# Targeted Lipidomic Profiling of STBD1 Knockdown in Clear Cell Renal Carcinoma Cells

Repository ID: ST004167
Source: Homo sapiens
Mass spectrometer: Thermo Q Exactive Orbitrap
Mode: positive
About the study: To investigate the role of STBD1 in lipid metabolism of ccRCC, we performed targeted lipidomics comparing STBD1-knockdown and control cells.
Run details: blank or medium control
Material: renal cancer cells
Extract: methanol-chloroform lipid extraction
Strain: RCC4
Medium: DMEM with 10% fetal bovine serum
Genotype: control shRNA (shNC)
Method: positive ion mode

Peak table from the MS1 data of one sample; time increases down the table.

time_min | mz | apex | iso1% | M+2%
14.60 | 249.2212 | 1.9e4 | - | -
14.60 | 243.1952 | 1.8e4 | - | -
14.63 | 503.9771 | 1.9e5 | 57 | -
14.63 | 294.9517 | 1.3e5 | 28 | -
14.63 | 701.6055 | 1.2e5 | - | -
14.63 | 443.3346 | 2.6e4 | - | -
14.63 | 263.2002 | 2.2e4 | - | -
14.63 | 546.8318 | 2.2e4 | - | -
14.63 | 254.2477 | 2.2e4 | - | -
14.63 | 404.8393 | 1.9e4 | - | -
14.63 | 437.8755 | 1.9e4 | - | -
14.63 | 234.1851 | 1.8e4 | - | -
14.63 | 315.2722 | 1.8e4 | - | -
14.66 | 522.5613 | 1.7e5 | 43 | -
14.66 | 388.2541 | 1.9e4 | - | -
14.69 | 727.6220 | 6.4e4 | - | -
14.72 | 675.5904 | 4.1e4 | - | -
14.74 | 578.6243 | 2.5e5 | 39 | -
14.74 | 605.5509 | 2.0e4 | - | -
14.77 | 926.7581 | 3.7e4 | 60 | -
14.77 | 765.6157 | 1.9e4 | - | -
14.80 | 777.7444 | 4.4e5 | 50 | -
14.80 | 755.7624 | 1.2e5 | 54 | -
14.80 | 737.7518 | 8.8e4 | - | -
14.80 | 856.8828 | 6.3e4 | - | -
14.80 | 688.6576 | 4.4e4 | - | -
14.83 | 690.7856 | 1.2e5 | 53 | -
14.83 | 874.7267 | 7.6e4 | 55 | 18
14.85 | 900.7426 | 1.7e5 | 60 | 20
14.85 | 636.6660 | 1.1e5 | - | -
14.85 | 473.2653 | 4.0e4 | 31 | -
14.85 | 922.7239 | 3.1e4 | 61 | -
14.88 | 514.5207 | 2.9e4 | 82 | -
14.91 | 858.6957 | 1.1e5 | 49 | -
14.91 | 903.6630 | 5.6e4 | - | -
14.91 | 902.6579 | 3.6e4 | - | -
14.91 | 880.6778 | 3.1e4 | 71 | -
14.91 | 536.5770 | 2.5e4 | - | -
14.91 | 369.2984 | 2.1e4 | - | -
14.94 | 700.6583 | 4.5e5 | 48 | -
